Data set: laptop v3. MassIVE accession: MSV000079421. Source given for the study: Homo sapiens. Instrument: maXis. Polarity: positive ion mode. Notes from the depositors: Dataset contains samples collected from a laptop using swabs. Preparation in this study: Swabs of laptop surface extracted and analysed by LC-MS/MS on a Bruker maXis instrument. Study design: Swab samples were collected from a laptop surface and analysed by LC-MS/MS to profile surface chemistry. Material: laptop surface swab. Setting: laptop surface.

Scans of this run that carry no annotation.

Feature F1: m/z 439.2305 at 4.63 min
119.0880=20
125.0941=16
145.1043=27
175.1121=20
179.1074=16
185.0135=16
191.0945=17
195.0993=24
203.1146=24
229.1465=21
235.1325=20
255.1785=15
267.1226=27
270.8567=18
306.1882=19
436.2621=31
437.2904=17
439.2291=100

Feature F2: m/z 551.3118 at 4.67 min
98.9151=9
107.0840=10
128.0750=9
137.0594=9
163.0728=12
194.0694=13
249.0989=12
251.1259=13
317.0889=14
335.1829=59
336.1832=9
345.2020=9
393.2244=9
491.7762=8
548.3621=27
549.2527=9
549.2924=10
549.3765=100

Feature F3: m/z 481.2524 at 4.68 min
108.9619=6
125.1017=8
133.1001=10
135.0633=6
161.0938=11
171.1161=8
187.1568=6
215.1106=7
237.1823=11
241.1000=7
277.1805=6
291.1563=6
293.1395=6
296.1706=7
409.2039=7
479.2703=8
479.3337=8
481.2525=100

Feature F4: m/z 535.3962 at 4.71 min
125.0019=29
184.0748=69
193.1170=30
227.1228=23
249.1455=33
289.1900=29
293.1430=29
319.1546=31
320.1586=23
335.1816=27
393.2241=29
417.2387=24
515.2703=25
518.3417=22
532.3712=23
533.3157=68
533.3776=67
535.3969=100

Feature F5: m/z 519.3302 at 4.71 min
185.1383=13
262.0769=17
263.1016=14
267.1522=25
277.1375=20
317.1804=13
335.1739=14
363.2136=15
377.1899=16
403.2041=20
431.3036=21
483.3088=14
501.3089=19
503.2859=15
516.3033=13
517.2810=41
517.3121=41
519.3244=100

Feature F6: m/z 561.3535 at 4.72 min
165.0946=36
191.1013=29
227.1288=54
261.1538=56
277.1833=46
319.1876=34
361.2066=26
362.2064=27
403.2455=40
416.2316=29
419.2362=30
447.2769=100
503.3025=29
505.3146=29
543.2817=32
543.3231=27
545.3476=41
559.3289=82

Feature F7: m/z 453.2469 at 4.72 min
97.1060=21
99.0715=18
107.0905=18
151.0399=21
159.1190=20
162.1009=23
178.0825=18
183.0822=17
188.0774=17
197.1279=23
199.1076=17
202.0873=19
233.1434=18
249.1665=20
285.1854=18
336.1815=24
451.2692=22
453.2466=100

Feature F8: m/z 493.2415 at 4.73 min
119.0843=8
121.1017=6
133.1015=7
145.1035=8
146.1107=7
173.1390=14
196.8747=7
197.1349=7
211.0901=6
242.0549=8
249.1049=13
249.1476=10
319.1794=7
426.1021=6
486.1428=6
490.3083=8
491.2959=14
493.2421=100

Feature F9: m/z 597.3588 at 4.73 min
120.0340=9
125.0960=15
155.1067=16
207.0990=12
249.1445=12
279.1570=10
353.2278=10
379.2101=16
380.2090=10
385.1991=11
409.2591=23
410.2155=10
437.2345=13
455.2168=15
594.3378=10
595.2659=20
595.3416=29
597.3583=100

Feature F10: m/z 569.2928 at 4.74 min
151.0741=22
167.0344=22
203.0979=22
220.1887=23
245.1427=29
251.1171=38
290.1868=23
291.1646=28
303.1064=22
364.1313=24
395.2335=25
409.2052=22
410.2236=28
535.3153=32
566.3774=55
567.3470=38
567.3749=36
569.2949=100

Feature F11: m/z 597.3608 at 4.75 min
108.0895=12
109.1015=13
127.9398=11
163.1164=12
165.0898=18
193.1187=15
301.1678=11
353.2294=32
363.2026=12
379.2086=34
380.2025=14
409.2519=23
438.2507=21
536.2891=17
579.3456=13
595.2747=12
595.3462=43
597.3574=100

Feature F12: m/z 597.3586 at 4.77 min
165.0865=11
191.0982=9
193.0869=9
196.2108=8
223.1295=8
247.1298=9
335.1768=13
337.1893=12
350.1978=11
379.2195=11
410.2710=8
425.2380=9
438.2422=9
458.2475=7
579.3542=8
594.3270=11
595.3378=14
597.3593=100

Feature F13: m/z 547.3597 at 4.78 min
135.0763=10
151.0737=14
153.0502=7
191.0832=8
233.1125=7
271.7768=7
289.1350=7
347.2236=8
419.2533=7
432.2913=8
433.2956=20
449.2463=7
459.3068=7
491.3514=9
529.3461=7
545.2574=8
545.3428=39
547.3597=100

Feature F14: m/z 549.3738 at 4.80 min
176.0951=5
184.0735=8
223.0927=5
245.1367=6
249.1449=9
335.2306=6
363.2512=6
365.1452=5
389.2292=5
391.2428=5
431.2784=5
433.2999=9
447.2769=8
447.3734=5
459.3036=5
547.2858=14
547.3592=67
549.3745=100

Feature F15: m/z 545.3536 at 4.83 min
104.0571=40
126.1111=34
133.0853=34
159.1194=71
217.1538=37
261.1134=49
286.1372=36
291.1968=45
317.1717=48
319.1867=70
325.1696=42
333.1994=50
343.2170=35
363.2080=61
429.2593=42
431.2806=48
531.3562=45
543.3264=100

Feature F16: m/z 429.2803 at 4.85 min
93.0726=13
107.0846=11
109.1132=12
116.0713=12
133.1057=12
135.0376=11
152.1192=12
159.1167=12
171.1271=12
190.0895=13
225.1674=12
226.1651=12
239.0658=11
239.1426=12
266.2421=11
305.6661=14
413.1785=12
429.2834=100

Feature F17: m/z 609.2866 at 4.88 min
122.9754=43
159.0817=62
163.1149=66
193.1209=50
209.0702=60
227.0573=48
333.1924=66
391.2144=45
407.1998=50
419.2499=52
421.2077=63
521.2602=43
566.3322=75
606.2779=50
606.3870=91
607.3431=56
607.4431=55
609.2903=100

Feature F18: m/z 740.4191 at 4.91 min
108.0451=15
131.0888=13
171.1088=14
177.1257=14
243.0487=12
324.2273=13
380.2543=12
424.2444=12
431.2497=14
539.3023=19
540.2986=16
582.3029=23
583.2985=19
685.4194=12
694.4263=14
725.4061=16
738.4807=12
740.4151=100

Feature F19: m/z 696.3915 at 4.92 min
137.0580=18
149.0934=20
171.0990=17
215.0667=15
290.2150=17
319.1947=16
337.1909=17
395.1956=15
395.2272=16
437.2110=18
447.2431=14
495.2780=32
496.2845=19
509.2457=19
538.2861=42
539.2928=14
694.3709=19
696.3882=100

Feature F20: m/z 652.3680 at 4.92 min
137.0952=14
179.8195=15
211.0053=15
277.1413=14
282.1417=17
293.1758=13
309.2081=16
333.1837=14
351.2036=17
406.2256=16
451.2480=26
452.2551=14
494.2534=22
577.3131=13
635.3435=16
649.4157=16
650.3942=16
652.3710=100

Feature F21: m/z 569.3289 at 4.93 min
125.0594=21
197.1178=18
221.1280=25
227.1308=20
240.1097=17
249.1100=23
251.1310=23
259.1522=19
261.1075=24
339.2135=17
353.1502=17
381.2255=24
384.2591=19
435.2719=20
566.3754=24
567.2808=32
567.3484=49
569.3300=100

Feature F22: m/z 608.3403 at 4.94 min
193.1122=21
194.1277=17
197.0800=34
217.1804=18
227.1221=28
293.1292=27
299.0934=17
319.2040=18
367.2137=20
407.2268=19
423.2002=32
437.2089=33
450.2345=36
605.3492=24
605.4014=100
606.4008=33
606.4582=24
608.3393=87

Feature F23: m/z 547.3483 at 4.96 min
145.0614=19
147.0826=19
149.0595=20
191.1063=19
193.1232=18
262.1540=19
279.1619=18
347.2159=36
363.2105=23
387.2518=19
397.2502=20
429.2609=21
431.2812=30
432.2748=20
445.2802=20
449.2924=23
531.3511=21
545.3446=100

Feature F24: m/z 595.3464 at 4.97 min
125.9706=14
145.1001=17
191.1024=15
193.1211=16
212.1170=14
295.1423=16
319.1807=17
321.1678=15
335.1494=18
335.1843=18
351.2149=21
379.2066=14
407.2435=27
421.2505=17
479.2530=14
593.3329=18
593.3471=38
595.3464=100

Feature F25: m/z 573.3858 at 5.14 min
101.0960=10
117.1363=11
119.1092=14
126.0898=25
143.1183=93
193.0918=11
227.1274=22
243.2055=43
261.1054=12
261.2169=19
287.1981=100
288.1996=22
295.1478=10
335.2167=10
361.1898=12
429.3079=17
435.2310=10
529.3925=12

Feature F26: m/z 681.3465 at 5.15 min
171.1071=15
181.0213=17
184.0735=26
238.0862=15
267.1206=21
305.1393=15
321.2014=18
335.2125=19
337.2384=19
366.1608=17
377.2123=14
387.2112=14
417.1392=14
579.3503=14
611.2963=16
635.3804=14
679.4367=22
681.3508=100

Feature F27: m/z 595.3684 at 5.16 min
107.0905=1
137.0595=1
154.1225=1
171.0971=1
189.1163=1
275.1236=2
291.1607=1
293.1780=1
377.1988=1
391.2520=1
392.2437=1
451.2844=1
452.2799=1
551.3741=17
552.3807=4
593.3198=1
593.3528=2
595.3677=100

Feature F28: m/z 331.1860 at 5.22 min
92.9442=19
105.0637=13
109.0655=12
125.1127=13
159.0768=16
175.1463=13
189.1292=14
200.1301=14
211.1708=13
215.0607=12
219.0921=12
221.2224=12
227.0245=14
233.1324=13
268.9261=20
287.2045=14
329.2919=15
331.1890=100

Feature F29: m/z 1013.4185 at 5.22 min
105.0677=17
119.0858=20
125.0726=14
145.1012=19
165.0969=15
171.1182=18
299.1629=15
335.1819=18
373.1719=17
391.2279=21
477.2173=14
511.3363=14
547.3604=14
549.3016=16
833.3414=29
953.3998=28
954.3994=18
1013.4206=100

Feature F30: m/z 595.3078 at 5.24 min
105.0697=18
153.1267=20
154.1226=22
181.0840=18
211.0493=17
211.0900=22
213.1315=27
279.1518=22
338.2723=20
407.2078=42
409.2197=22
423.1957=19
437.2149=32
575.3187=17
575.3556=19
592.3145=19
593.3311=28
595.3082=100

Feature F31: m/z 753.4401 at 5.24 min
105.0677=16
109.0648=17
127.1090=19
131.0877=18
132.1668=17
150.0924=17
213.1118=23
219.1097=17
227.1296=17
415.2307=21
451.1326=17
565.3276=36
635.3377=18
679.4626=22
749.4242=24
751.3477=20
751.4680=41
753.4402=100

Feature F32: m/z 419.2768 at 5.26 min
48.9752=6
119.0875=8
122.9755=6
131.0970=6
138.1637=7
144.0834=7
165.0255=7
184.1087=6
270.1537=7
301.1679=8
349.2335=7
374.2216=8
384.2628=7
402.2626=11
403.2653=6
416.2449=7
417.2577=9
419.2751=100

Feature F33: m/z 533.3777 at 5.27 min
52.0488=8
149.0915=8
151.1107=7
222.1434=7
245.1422=7
247.1615=9
249.1452=8
275.1218=17
303.2171=10
331.1929=8
385.2322=8
395.8245=8
433.2950=9
473.2835=10
530.3286=8
531.3091=13
531.3612=100
533.3790=69

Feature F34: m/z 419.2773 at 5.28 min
145.0996=11
156.8675=9
162.0932=9
165.0919=15
165.8746=9
173.0997=19
198.1070=9
243.1358=9
249.1465=10
251.1236=16
265.0758=9
275.1677=9
279.1702=11
300.2189=9
361.8239=10
401.2619=9
417.2491=12
419.2776=100

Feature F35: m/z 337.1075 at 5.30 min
51.8983=8
72.0627=9
95.8577=8
96.0525=12
96.0915=8
105.0308=8
119.1053=9
121.0884=10
143.0848=9
152.9445=9
160.9870=14
179.0056=11
180.0194=9
180.1208=9
197.0084=9
267.0119=8
295.2844=10
337.1072=100

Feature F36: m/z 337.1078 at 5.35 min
105.0418=13
121.0249=14
125.0658=12
131.0535=12
136.9321=10
147.9783=11
149.0592=12
160.9876=19
161.9934=19
179.0053=11
180.0059=9
200.8816=12
210.0998=10
257.0463=9
289.9302=9
335.1851=10
335.2324=14
337.1036=100

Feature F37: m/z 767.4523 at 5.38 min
109.0986=10
125.0937=15
171.1025=10
175.1120=9
179.1487=8
211.0887=14
353.2341=15
437.2213=12
438.2100=16
471.2407=8
529.3449=8
579.3459=23
580.3529=15
681.4122=8
749.4391=11
763.4307=11
765.4327=12
767.4505=100

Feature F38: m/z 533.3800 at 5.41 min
121.1081=5
133.0986=4
263.1603=7
277.1766=6
293.1784=6
335.1670=6
335.2180=5
345.2053=5
347.2218=5
393.2189=5
415.2860=6
433.2820=7
513.3560=6
515.1806=6
530.3499=5
531.1848=5
531.3638=54
533.3798=100

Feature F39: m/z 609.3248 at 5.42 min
125.0961=9
149.1298=8
171.1007=10
195.1023=11
211.0696=7
211.0948=13
227.1262=14
337.1021=13
339.2502=9
340.2504=8
355.1782=8
399.2446=8
421.2200=25
421.2962=9
422.2223=10
437.2225=15
607.3701=12
609.3245=100

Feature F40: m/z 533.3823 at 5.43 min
123.1210=4
159.1194=5
182.1334=5
220.1442=5
221.0785=7
235.1259=5
277.1788=5
299.1619=5
411.8236=5
414.3213=4
415.2826=5
417.2428=6
418.8956=5
420.2398=6
513.3771=5
530.3452=6
531.3661=68
533.3790=100

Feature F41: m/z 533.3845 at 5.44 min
133.1057=8
145.0984=7
173.0654=8
195.0982=14
239.1119=7
261.1772=8
267.1569=10
279.1907=8
297.0775=9
338.1259=8
347.2068=7
358.2613=7
361.2006=7
376.1660=7
415.2791=8
530.3514=8
531.3635=76
533.3815=100

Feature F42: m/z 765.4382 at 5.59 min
211.0939=16
227.1281=30
269.1438=12
331.1774=15
351.2105=15
377.2215=16
437.2114=47
483.2900=13
518.3345=21
575.3033=14
577.3223=16
579.3526=17
703.4050=13
705.4317=13
747.3881=18
763.4003=18
763.4541=15
765.4413=100

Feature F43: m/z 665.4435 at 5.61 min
121.0666=13
133.0944=11
143.0896=11
145.1019=12
161.1375=13
186.0943=12
189.0930=11
199.1494=13
215.1386=16
245.1428=15
331.1842=12
351.1273=15
362.2019=14
662.4328=12
663.3357=12
663.3712=33
663.4214=34
665.4427=100

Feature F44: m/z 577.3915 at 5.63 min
107.0459=6
171.1076=7
195.1039=7
238.1168=6
267.1223=7
275.1244=14
276.1321=7
290.2148=6
319.1927=6
333.1642=8
333.2030=9
361.1944=10
419.2613=6
419.2681=7
557.3813=7
575.3199=11
575.3546=11
577.3903=100

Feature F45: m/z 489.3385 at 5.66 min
98.9823=7
120.0883=7
133.1018=7
133.1311=8
135.0431=7
148.0220=7
212.1510=7
225.1020=7
249.1505=7
256.7884=7
264.1653=7
272.1476=7
318.1969=7
373.2623=9
411.2467=7
487.2821=8
487.3428=23
489.3395=100

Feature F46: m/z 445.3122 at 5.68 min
97.0647=13
109.1008=15
116.0864=16
128.0861=16
145.1138=13
156.1011=15
183.1088=12
185.1433=16
211.1360=12
217.0804=14
249.1504=13
259.1358=14
308.2026=15
328.2677=12
427.1406=13
435.2504=12
437.7765=13
445.3135=100

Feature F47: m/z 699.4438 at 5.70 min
123.0813=4
175.1148=4
184.0729=7
211.0963=6
277.1801=4
283.2149=5
355.1489=4
391.2129=4
395.1915=4
493.3361=4
511.3476=10
512.3452=5
637.4100=4
668.4208=4
681.4494=5
685.4767=4
697.4354=5
699.4406=100

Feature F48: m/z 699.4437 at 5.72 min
105.0338=6
105.0704=6
145.0542=5
191.1453=6
299.1553=6
355.1521=7
355.2347=5
359.1904=5
365.1359=7
375.1134=6
383.2073=6
435.3257=6
511.3341=13
679.4427=6
696.4284=6
697.2646=5
697.4209=16
699.4465=100

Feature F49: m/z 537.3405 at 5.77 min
47.8969=13
107.0499=36
107.0870=17
125.0991=19
165.0864=15
213.1051=13
224.0765=13
227.1258=30
245.1424=17
281.1300=18
347.2131=14
517.3126=15
519.3409=18
534.3769=22
535.3357=31
535.3781=24
535.3878=22
537.3353=100

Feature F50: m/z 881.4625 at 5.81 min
109.1018=4
113.0851=5
184.0730=7
247.1021=4
295.2368=4
302.8328=5
313.2645=5
354.2608=4
380.8672=4
406.1174=4
430.3156=5
500.4075=5
529.3550=5
609.3017=5
878.5019=5
879.4426=7
879.5601=5
881.4621=100

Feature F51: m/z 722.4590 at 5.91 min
123.0797=17
124.9980=21
126.0643=18
135.0817=18
171.1002=15
184.0730=100
185.0774=13
365.1344=61
366.1358=13
377.2303=13
379.2465=49
380.2562=23
381.1067=90
381.1949=17
382.1087=17
537.3243=14
719.4171=15
720.5083=13

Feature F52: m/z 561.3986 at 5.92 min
118.0856=9
150.0981=9
158.0779=9
269.1580=9
291.2001=13
305.2430=9
321.1984=8
347.2374=10
349.1744=9
363.2158=8
365.1371=10
430.2542=9
433.2555=9
447.2668=16
545.3398=13
558.4304=9
559.3271=11
561.3992=100

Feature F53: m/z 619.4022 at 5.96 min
107.0851=9
160.1219=6
184.0827=7
221.0894=5
241.1809=6
317.2312=6
320.2187=6
321.2443=16
360.1953=6
365.1380=7
366.1501=6
419.2308=6
487.3020=6
501.2930=6
616.4455=6
617.3492=7
617.4258=17
619.4019=100

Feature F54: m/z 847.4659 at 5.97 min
190.0621=8
227.1269=6
245.1431=13
313.2731=7
347.0976=8
405.1375=7
429.1680=19
497.3122=11
507.2980=8
533.3162=7
591.2227=28
659.3640=14
659.4993=7
661.3705=6
685.4097=17
686.4205=6
845.5142=9
847.4659=100

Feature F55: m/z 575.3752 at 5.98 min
75.8953=9
141.0677=10
194.8262=9
209.0771=16
247.0893=9
335.2236=13
365.1320=16
371.1615=10
459.1975=10
459.2742=11
461.2689=9
477.2344=9
515.3431=10
540.3411=9
541.3601=10
556.4326=10
573.4007=55
575.3726=100

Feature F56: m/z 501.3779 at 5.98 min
92.0568=69
135.1347=74
171.1376=86
177.1044=70
189.0984=73
191.0998=69
213.1169=71
227.1207=93
241.1581=97
243.1478=74
261.1166=84
274.2248=75
300.1772=70
308.2165=78
337.1723=73
482.3262=75
499.3066=100
499.3640=78

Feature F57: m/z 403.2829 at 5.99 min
64.0442=7
106.0729=7
107.0839=8
121.0687=7
131.0513=7
154.1322=7
155.0916=7
167.1035=7
209.0463=7
218.1277=7
230.1180=7
247.1398=7
251.2358=7
283.2830=7
326.1886=7
333.6798=9
385.2727=11
403.2828=100

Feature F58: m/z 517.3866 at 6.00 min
77.0815=5
109.1049=6
122.0663=5
126.0619=5
168.1101=5
171.0986=7
205.1174=5
207.2561=6
245.1306=9
251.1318=5
347.1885=5
359.2710=5
381.1658=5
441.3529=6
513.7690=5
514.3513=8
515.3702=53
517.3843=100

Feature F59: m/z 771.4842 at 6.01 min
125.0948=10
159.1125=8
185.0838=8
243.1200=7
247.0925=6
283.0193=9
366.1446=7
371.1688=6
481.9639=5
491.2919=6
493.7082=6
551.2952=7
596.3062=5
617.3560=6
685.3638=7
769.4315=10
769.4952=7
771.4860=100

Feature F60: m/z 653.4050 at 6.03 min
145.0991=16
151.1107=31
163.0769=19
176.1136=13
184.0741=100
185.0754=20
197.1371=16
255.1470=13
339.1625=13
377.2722=12
383.2030=49
447.2769=16
512.3373=13
649.4075=11
650.3514=11
650.5456=19
651.4130=66
653.4078=65

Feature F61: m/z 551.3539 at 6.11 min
109.1173=4
127.0429=7
149.0979=5
187.1508=6
195.1703=4
199.0892=9
215.0847=6
215.1303=4
232.9134=4
272.1768=4
287.1415=5
333.1989=5
338.2134=4
466.2585=5
519.3182=5
519.8276=6
549.3595=15
551.3522=100

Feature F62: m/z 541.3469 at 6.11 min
121.1027=2
133.0988=2
227.1263=3
301.1477=2
319.2254=2
383.2296=2
393.2237=2
403.2400=2
473.2975=2
485.2852=2
500.2907=2
505.3492=3
520.3836=2
538.3393=2
538.8173=2
539.3502=4
539.3997=4
541.3463=100

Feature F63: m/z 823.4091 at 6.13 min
111.0430=2
184.0741=2
267.1579=1
309.6738=1
325.1960=1
351.1418=1
369.1562=1
423.1964=1
477.2530=1
478.2532=1
569.2647=1
623.2992=2
751.3495=1
751.5142=1
752.3485=1
753.3573=1
819.4840=1
823.4075=100

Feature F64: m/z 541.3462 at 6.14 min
90.9458=3
165.1206=3
171.1033=4
177.1149=3
186.0833=3
227.1287=4
236.1202=3
245.1381=3
247.0954=3
277.2159=8
353.2375=3
361.2333=3
380.2111=3
403.2445=4
487.2834=3
538.3370=7
539.3550=9
541.3471=100

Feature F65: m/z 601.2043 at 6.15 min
97.1049=3
105.0322=7
163.0737=5
174.8594=3
233.0798=36
234.0829=4
283.1509=3
341.3042=4
381.0921=42
382.0981=7
409.1272=3
421.1182=8
479.1608=8
480.1659=5
599.3506=3
599.4053=3
599.4557=3
601.2044=100

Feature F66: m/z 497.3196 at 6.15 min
111.0221=1
125.0925=2
127.1111=2
297.9280=1
321.1939=1
341.2117=1
372.2169=1
389.2796=1
399.2891=1
443.2520=1
460.2908=2
461.4200=1
484.1225=1
494.3280=2
495.2897=4
495.3150=2
495.3281=2
497.3188=100

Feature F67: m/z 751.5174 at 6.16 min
93.0691=1
128.1130=1
164.1042=1
173.1412=1
184.0723=1
211.0896=1
267.1611=1
331.1778=1
335.1887=2
365.1350=2
409.2485=1
423.2531=1
461.2748=1
582.8395=1
603.4067=2
749.4445=2
749.4954=3
751.5167=100

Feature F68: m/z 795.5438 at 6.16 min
103.0230=2
126.0618=2
184.0721=2
199.1548=2
217.1096=2
223.1043=2
226.2130=1
328.2062=1
333.2038=2
397.3073=1
411.2370=2
443.3148=1
515.2977=2
595.2864=2
779.4890=2
791.4686=2
793.5067=4
795.5430=100

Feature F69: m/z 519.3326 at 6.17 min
144.0759=2
148.1090=2
161.1311=3
171.0985=3
206.0524=2
223.1287=3
233.1533=3
245.1400=6
276.1709=2
295.1543=2
344.2230=2
367.2067=3
461.7875=3
505.3444=4
512.7864=3
516.3666=10
517.3785=45
519.3311=100

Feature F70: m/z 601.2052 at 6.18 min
105.0327=8
123.0812=2
144.0903=2
149.0618=3
163.0716=4
171.0407=3
171.1115=2
233.0782=28
234.0835=5
261.1085=3
381.0948=21
382.0976=6
421.1221=2
479.1663=22
480.1720=10
481.1737=3
599.3809=2
601.2067=100

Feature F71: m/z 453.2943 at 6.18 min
106.0771=2
110.9907=2
156.0712=2
157.1064=2
171.1506=2
192.1403=2
245.1138=2
247.2111=2
302.2167=2
305.1657=2
315.1181=2
339.2127=2
354.4287=2
450.7806=2
451.2630=2
451.2997=2
451.3664=2
453.2925=100

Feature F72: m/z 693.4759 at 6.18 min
136.0841=3
147.0823=3
157.1068=2
184.0734=5
189.1677=2
251.1222=3
299.1891=2
309.1736=3
340.1583=2
505.3170=2
507.3582=3
509.3264=3
669.3559=2
676.3762=3
691.3989=3
691.4157=4
691.4900=5
693.4749=100

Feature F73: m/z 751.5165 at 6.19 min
132.0959=1
137.0933=1
227.1288=1
287.1637=1
307.1594=1
349.2125=1
353.1968=2
359.1991=1
381.3051=1
395.8792=1
455.2769=1
562.3334=1
678.1202=1
735.4637=1
749.4374=2
749.4522=2
749.5211=1
751.5190=100

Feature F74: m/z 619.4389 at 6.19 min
107.0952=2
109.0696=2
180.1153=2
251.1245=2
317.1994=2
319.2259=2
320.2264=2
321.1619=2
346.3033=2
391.2478=2
403.2413=2
421.2756=3
500.2955=2
585.3986=2
616.4081=2
617.3959=5
617.4352=8
619.4395=100
